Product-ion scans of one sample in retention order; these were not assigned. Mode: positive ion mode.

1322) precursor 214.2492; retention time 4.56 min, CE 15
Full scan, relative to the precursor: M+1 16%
71.0765 8
112.1064 4
116.0570 9
117.0509 4
126.9720 4
145.0703 5
214.2498 100

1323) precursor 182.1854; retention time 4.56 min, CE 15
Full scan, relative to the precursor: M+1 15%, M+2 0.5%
100.1026 29
101.9833 15
135.0888 11
137.1032 27
165.0926 11
182.1851 100

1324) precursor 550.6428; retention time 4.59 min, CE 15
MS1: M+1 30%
95.0765 2
111.0364 1
215.1785 1
263.1027 1
281.2520 1
282.2795 1
283.2673 1
292.0898 1
296.3275 1
298.3434 4
299.0794 2
299.3453 1
440.8254 1
482.7373 1
514.9271 1
528.9478 1
533.3326 1
550.6441 100

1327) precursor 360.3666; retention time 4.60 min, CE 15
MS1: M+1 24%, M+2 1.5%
91.0480 17
92.0505 2
164.1365 2
233.1700 2
268.2124 2
268.2981 30
268.3196 2
269.3034 13
328.9781 2
360.3669 100

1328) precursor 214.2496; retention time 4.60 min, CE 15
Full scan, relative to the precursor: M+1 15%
103.0215 2
107.0773 1
122.0517 6
156.0622 2
176.8049 1
188.2044 2
195.0030 3
195.1722 3
214.2499 100

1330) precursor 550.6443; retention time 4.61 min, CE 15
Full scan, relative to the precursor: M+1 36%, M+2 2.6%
81.0644 1
134.0543 1
140.1038 3
185.1597 1
268.2675 1
276.7033 2
282.2784 1
298.3471 8
299.3491 2
305.9840 1
327.6616 2
351.9197 1
371.7774 1
429.7071 1
511.7588 1
516.5694 1
525.5929 1
550.6429 100

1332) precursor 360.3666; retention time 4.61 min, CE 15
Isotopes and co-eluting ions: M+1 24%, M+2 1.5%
70.0581 2
91.0464 17
92.0508 2
204.8506 2
216.9176 2
268.2975 38
269.2280 2
269.2993 11
271.3041 2
291.7153 2
316.1732 2
319.3898 2
331.9597 2
348.3383 2
360.3654 100

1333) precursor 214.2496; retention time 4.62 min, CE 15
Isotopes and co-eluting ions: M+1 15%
72.0751 2
119.0528 4
133.0693 1
169.9493 3
214.2506 100

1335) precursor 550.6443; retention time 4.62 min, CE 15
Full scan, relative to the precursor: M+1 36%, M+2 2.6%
81.0625 1
96.0861 1
135.1084 1
238.0737 1
267.7739 1
281.2209 1
296.2521 1
298.3492 6
298.8615 1
299.3512 3
340.9460 1
350.7529 1
351.1441 1
379.1257 1
416.3986 1
456.6721 1
502.8412 1
550.6437 100

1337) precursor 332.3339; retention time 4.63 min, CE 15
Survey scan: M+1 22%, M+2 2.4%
63.8863 2
91.0471 23
240.2667 54
241.2670 4
332.3342 100

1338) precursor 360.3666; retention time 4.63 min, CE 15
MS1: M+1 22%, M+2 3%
55.0471 2
91.0472 22
268.2997 51
269.3010 5
269.3081 2
360.3662 100

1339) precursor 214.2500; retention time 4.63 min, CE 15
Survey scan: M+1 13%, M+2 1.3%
76.0675 2
80.0422 2
129.0610 2
131.0804 3
172.0844 7
186.0937 2
192.9519 3
198.1205 5
200.1013 3
214.2510 100

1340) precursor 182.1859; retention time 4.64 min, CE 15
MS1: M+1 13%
137.1009 100
140.0777 38
156.0266 30
161.8935 63
165.0950 42
182.1886 57

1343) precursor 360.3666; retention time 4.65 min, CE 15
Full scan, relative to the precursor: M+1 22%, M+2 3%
58.0590 2
91.0478 11
195.0895 3
268.2991 44
269.2972 5
269.3022 12
269.3125 2
270.1719 2
360.3662 100

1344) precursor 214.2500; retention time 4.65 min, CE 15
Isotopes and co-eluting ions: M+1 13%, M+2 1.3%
135.0475 4
155.1465 5
162.0738 1
186.0858 6
199.0569 2
200.0568 1
214.2494 100

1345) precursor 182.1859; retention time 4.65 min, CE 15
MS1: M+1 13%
100.1041 57
107.0797 15
120.0615 19
137.1028 79
165.0971 37
169.0707 13
182.1860 100

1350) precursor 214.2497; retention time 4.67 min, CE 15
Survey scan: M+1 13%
133.0693 4
142.0582 2
172.1047 6
174.0416 5
177.0577 2
185.8402 5
189.0535 4
200.1972 6
214.2502 100

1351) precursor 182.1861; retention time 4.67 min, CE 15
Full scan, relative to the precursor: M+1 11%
83.0797 12
83.9730 6
100.1034 18
137.0982 22
182.1847 100

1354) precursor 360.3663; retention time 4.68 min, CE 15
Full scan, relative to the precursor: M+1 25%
91.0487 15
119.0763 2
224.7967 2
268.2982 35
268.8594 2
269.3021 14
270.1278 2
346.2397 2
360.3659 100

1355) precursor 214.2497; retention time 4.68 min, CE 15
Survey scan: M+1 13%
135.0569 5
158.0703 5
173.0769 4
207.2374 5
214.2488 100

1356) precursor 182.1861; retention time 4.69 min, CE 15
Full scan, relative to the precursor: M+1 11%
80.0423 51
83.0794 21
98.0892 93
100.1038 48
108.0380 32
137.0982 35
166.1526 27
170.0529 38
182.1828 100
182.1879 91

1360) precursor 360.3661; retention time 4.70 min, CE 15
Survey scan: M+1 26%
91.0476 15
190.8448 6
259.1882 3
268.2985 54
268.8294 2
269.2997 7
360.3667 100

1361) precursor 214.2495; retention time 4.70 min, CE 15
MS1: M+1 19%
97.0679 3
110.9484 4
131.0657 7
135.0863 3
144.0744 9
156.0760 5
167.0629 3
178.0742 3
186.0201 3
203.0721 3
214.2496 100

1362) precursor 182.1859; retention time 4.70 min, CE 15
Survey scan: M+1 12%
98.9701 41
100.0995 27
167.1715 17
182.1848 100

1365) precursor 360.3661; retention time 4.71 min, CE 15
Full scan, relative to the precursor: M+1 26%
81.0636 2
91.0478 11
92.0491 4
235.2522 2
268.2975 33
269.3067 5
283.9301 2
302.7598 2
327.9720 2
344.3326 1
360.3674 100

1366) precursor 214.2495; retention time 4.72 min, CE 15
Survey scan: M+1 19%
71.0801 2
106.0606 4
131.0788 2
165.9444 2
170.0675 2
214.2503 100

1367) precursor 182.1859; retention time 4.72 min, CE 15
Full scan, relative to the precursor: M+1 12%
79.0474 17
100.1056 25
125.1027 21
137.1008 10
143.0645 10
154.1155 40
159.0894 11
182.1852 100

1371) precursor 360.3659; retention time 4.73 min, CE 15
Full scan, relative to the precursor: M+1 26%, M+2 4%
91.0472 15
268.2986 44
269.2965 2
269.3021 5
270.0667 2
270.3025 2
312.6649 3
350.0202 2
360.3657 100

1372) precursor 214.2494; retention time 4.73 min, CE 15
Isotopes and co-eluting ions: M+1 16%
129.0498 8
157.0798 4
173.9504 2
214.2505 100

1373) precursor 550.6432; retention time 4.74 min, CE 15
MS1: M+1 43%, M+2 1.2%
81.0625 1
95.0768 1
177.0845 1
205.1315 2
277.1869 1
298.3404 2
298.3476 6
404.1687 1
411.7130 3
442.9599 2
481.9798 2
482.8343 1
513.8527 2
516.7947 2
517.5422 1
534.4044 2
544.0291 2
550.6441 100

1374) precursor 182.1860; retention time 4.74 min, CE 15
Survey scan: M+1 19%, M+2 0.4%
83.0774 4
86.1216 10
97.0620 6
100.1056 19
109.0728 5
121.0713 26
137.0999 31
138.1061 4
140.0455 8
182.1853 100

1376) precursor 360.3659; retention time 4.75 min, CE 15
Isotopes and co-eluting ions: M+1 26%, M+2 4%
91.0463 18
92.0502 3
268.2992 46
269.3046 5
329.9615 2
360.3661 100

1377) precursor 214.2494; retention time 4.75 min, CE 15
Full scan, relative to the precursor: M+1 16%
86.0996 5
114.0278 5
120.0751 8
142.0457 3
171.0999 4
183.0857 6
185.2177 9
214.2497 100

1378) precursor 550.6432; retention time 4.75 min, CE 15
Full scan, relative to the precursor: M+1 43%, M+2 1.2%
67.0472 1
95.0798 2
242.2806 2
257.1104 1
296.3329 2
297.3011 2
298.3402 2
298.3484 2
298.3568 3
310.3121 2
313.2718 2
328.7112 2
460.7385 2
466.4548 2
489.7480 2
499.9410 1
501.2285 2
550.6424 100

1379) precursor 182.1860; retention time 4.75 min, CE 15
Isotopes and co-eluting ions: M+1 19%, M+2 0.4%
79.0462 11
83.0795 33
100.1085 9
137.1020 8
157.1763 8
165.0978 9
182.1832 28
182.1874 100

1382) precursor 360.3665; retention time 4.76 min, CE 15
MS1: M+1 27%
66.0336 3
91.0472 22
92.0502 4
268.2986 64
269.3025 14
333.9565 4
341.2738 5
347.2109 4
360.3654 100

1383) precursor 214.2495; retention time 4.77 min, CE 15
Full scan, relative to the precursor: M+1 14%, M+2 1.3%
57.0626 3
93.0503 1
97.0685 1
158.0428 2
186.0898 4
200.0902 2
205.8740 2
214.2495 100

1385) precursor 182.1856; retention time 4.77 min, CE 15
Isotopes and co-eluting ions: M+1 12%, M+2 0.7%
83.0794 26
95.0535 9
96.0627 10
98.9767 8
101.1105 30
117.0509 6
122.0823 23
123.0851 8
167.1474 14
169.0689 8
182.1849 100

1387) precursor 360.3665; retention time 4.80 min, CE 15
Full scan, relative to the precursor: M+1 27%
91.0478 13
268.2988 44
268.7549 2
269.3005 8
269.3105 3
360.3651 100

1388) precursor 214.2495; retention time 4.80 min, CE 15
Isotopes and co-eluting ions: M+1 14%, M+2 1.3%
105.0609 12
157.0827 7
169.9632 10
171.0222 3
214.2484 100

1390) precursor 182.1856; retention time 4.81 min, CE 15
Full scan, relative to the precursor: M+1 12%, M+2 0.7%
83.0781 60
94.0567 36
98.9765 19
117.0264 30
137.0957 22
137.1013 90
155.1137 37
165.0964 29
165.1329 34
182.1832 100
182.1892 93

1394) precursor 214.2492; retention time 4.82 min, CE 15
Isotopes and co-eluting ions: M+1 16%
76.0379 4
81.0644 3
85.0944 2
91.0469 5
95.0538 6
147.9927 2
186.0887 3
188.1034 5
214.2488 100

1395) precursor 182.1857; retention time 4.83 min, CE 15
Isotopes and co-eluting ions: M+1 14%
81.9446 22
96.0756 31
100.1045 100
121.0813 20
122.0524 44
137.0649 21
164.1401 28
165.0986 42
168.0855 16
182.1860 60

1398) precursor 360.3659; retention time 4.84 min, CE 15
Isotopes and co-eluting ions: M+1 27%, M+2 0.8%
91.0468 17
268.2987 47
269.3024 9
270.3060 6
280.0993 2
298.9218 2
360.3667 100

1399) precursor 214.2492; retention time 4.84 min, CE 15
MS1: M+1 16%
81.0643 7
84.0733 5
133.0314 7
149.0996 3
173.0970 3
196.1073 3
200.1106 2
214.2503 100

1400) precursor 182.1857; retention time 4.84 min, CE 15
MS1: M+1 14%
83.0813 26
100.1067 8
165.0595 9
182.1854 100

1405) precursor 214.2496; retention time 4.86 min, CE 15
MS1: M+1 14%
91.0480 6
103.9344 4
129.1258 4
130.0699 10
141.1041 7
214.2487 100

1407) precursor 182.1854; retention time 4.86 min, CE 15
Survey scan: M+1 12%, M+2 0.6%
83.0777 9
100.1052 50
129.1586 14
137.1031 73
165.0952 22
166.0984 18
167.1007 8
182.1859 100

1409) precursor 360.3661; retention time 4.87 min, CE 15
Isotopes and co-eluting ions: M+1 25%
86.0906 2
91.0478 21
92.0507 3
116.9898 3
194.8796 2
199.1463 2
200.7616 4
220.9730 3
239.1159 2
260.2392 3
268.2987 43
269.3051 11
270.2437 2
316.1963 2
327.9561 4
332.1180 2
340.3615 2
360.3663 100

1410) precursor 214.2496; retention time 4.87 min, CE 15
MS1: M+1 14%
108.0538 5
127.0520 3
130.0609 2
141.0634 4
150.9540 2
154.0246 5
161.0670 2
177.0446 12
192.1150 3
214.2489 100

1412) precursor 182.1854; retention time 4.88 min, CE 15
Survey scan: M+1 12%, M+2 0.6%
83.0812 67
93.0629 16
100.1040 27
122.0891 26
124.0694 19
124.9569 12
127.0497 16
164.0412 15
182.1847 100

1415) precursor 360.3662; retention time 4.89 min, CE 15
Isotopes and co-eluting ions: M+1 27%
91.0481 10
268.2982 54
269.3013 12
271.2868 3
292.2274 3
360.3672 100

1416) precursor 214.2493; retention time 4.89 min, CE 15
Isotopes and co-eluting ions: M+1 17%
55.0480 4
83.0415 7
96.0756 8
111.0375 5
122.0661 3
145.0731 4
169.0659 5
177.0987 21
178.0994 3
203.1374 8
208.0200 3
214.2481 100

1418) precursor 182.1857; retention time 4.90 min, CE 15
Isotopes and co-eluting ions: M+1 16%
83.0797 41
100.1018 21
102.9456 15
119.0806 15
126.1210 9
128.0559 27
138.0994 8
144.0689 21
152.0472 13
154.1283 28
182.1877 100

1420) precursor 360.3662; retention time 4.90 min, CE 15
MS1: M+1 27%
58.0576 1
91.0472 14
168.0755 2
247.1918 1
268.2992 31
269.3042 5
328.2026 1
360.3662 100

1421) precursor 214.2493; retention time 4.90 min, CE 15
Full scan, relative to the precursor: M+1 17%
145.8265 3
155.0522 8
158.9935 2
174.1254 3
180.0366 6
214.2497 100

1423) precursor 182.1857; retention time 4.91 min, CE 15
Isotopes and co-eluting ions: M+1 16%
95.0521 58
95.0562 14
100.1062 25
139.0774 45
182.1835 100

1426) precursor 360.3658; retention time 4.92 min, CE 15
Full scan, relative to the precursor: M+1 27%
91.0478 15
92.0501 2
93.9915 2
105.0603 2
150.0861 3
268.2988 40
269.3020 7
270.8268 2
271.1178 2
360.3662 100

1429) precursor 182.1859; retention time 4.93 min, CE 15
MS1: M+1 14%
80.9678 38
83.0782 44
84.0845 54
96.0637 35
100.1040 100
111.9445 25
137.0649 40
138.1071 29
140.0546 35
153.0609 25
165.0974 36
182.1865 56

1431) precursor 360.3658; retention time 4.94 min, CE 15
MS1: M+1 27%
91.0473 26
246.0209 3
253.7485 2
254.2466 2
256.1356 2
268.2987 41
269.3023 12
343.2411 2
360.3661 100

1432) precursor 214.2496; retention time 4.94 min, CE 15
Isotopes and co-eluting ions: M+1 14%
121.0228 6
141.0392 7
156.0731 4
185.0949 6
214.2498 100

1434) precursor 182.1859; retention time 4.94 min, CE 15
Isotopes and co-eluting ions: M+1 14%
83.0761 16
139.1136 7
154.0563 9
182.1853 100

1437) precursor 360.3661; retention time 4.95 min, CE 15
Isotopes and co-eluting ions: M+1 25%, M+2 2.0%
91.0469 11
212.2386 3
220.8844 2
268.2981 52
269.2991 6
360.3670 100

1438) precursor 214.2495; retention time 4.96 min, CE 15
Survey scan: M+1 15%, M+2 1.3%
146.0210 1
187.0918 3
188.1103 8
214.2492 100

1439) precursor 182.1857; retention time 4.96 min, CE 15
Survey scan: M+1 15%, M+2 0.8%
101.1081 32
110.8938 43
143.0764 57
143.0836 100
153.1082 65
165.0940 65
182.1885 76

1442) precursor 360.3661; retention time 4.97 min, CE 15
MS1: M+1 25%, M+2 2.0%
91.0463 12
92.0510 3
244.1711 2
268.2991 43
269.3031 12
270.3089 3
307.1325 2
336.8744 2
360.3661 100

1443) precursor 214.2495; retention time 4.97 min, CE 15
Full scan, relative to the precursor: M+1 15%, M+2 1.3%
72.0821 5
79.0403 9
85.0952 2
207.0033 2
214.2484 100

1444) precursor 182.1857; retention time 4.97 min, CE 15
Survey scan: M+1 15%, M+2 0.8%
82.0400 15
98.9679 10
100.0625 24
137.0674 31
137.1011 9
139.0950 25
151.0477 20
182.1844 100

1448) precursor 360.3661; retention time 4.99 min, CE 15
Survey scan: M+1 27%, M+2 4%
58.0590 2
91.0471 11
268.2992 33
269.3037 12
276.8571 1
326.9651 2
334.0271 2
336.1386 1
346.1789 1
360.3670 100

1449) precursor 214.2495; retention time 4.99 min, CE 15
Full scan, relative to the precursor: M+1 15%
134.0891 5
155.1682 2
176.9852 6
181.8700 3
196.1096 4
214.2512 100

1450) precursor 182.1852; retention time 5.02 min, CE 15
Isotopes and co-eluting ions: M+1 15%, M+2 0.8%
83.0785 90
125.1029 100
137.1023 32
144.0755 90
165.0934 58
166.1163 40

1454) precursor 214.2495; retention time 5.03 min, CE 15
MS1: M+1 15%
85.9996 2
121.0587 6
132.0499 3
145.0691 4
170.0916 4
185.0978 3
199.0974 5
214.2494 100

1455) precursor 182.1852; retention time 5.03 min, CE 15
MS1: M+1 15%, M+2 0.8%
81.0377 4
109.0678 5
137.1012 20
165.0931 9
168.0456 5
182.1863 100

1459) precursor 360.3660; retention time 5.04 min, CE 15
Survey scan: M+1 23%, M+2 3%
91.0474 20
268.2977 62
269.3013 10
270.3047 3
357.2413 3
360.3665 100

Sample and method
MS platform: Waters SYNAPT G2-S
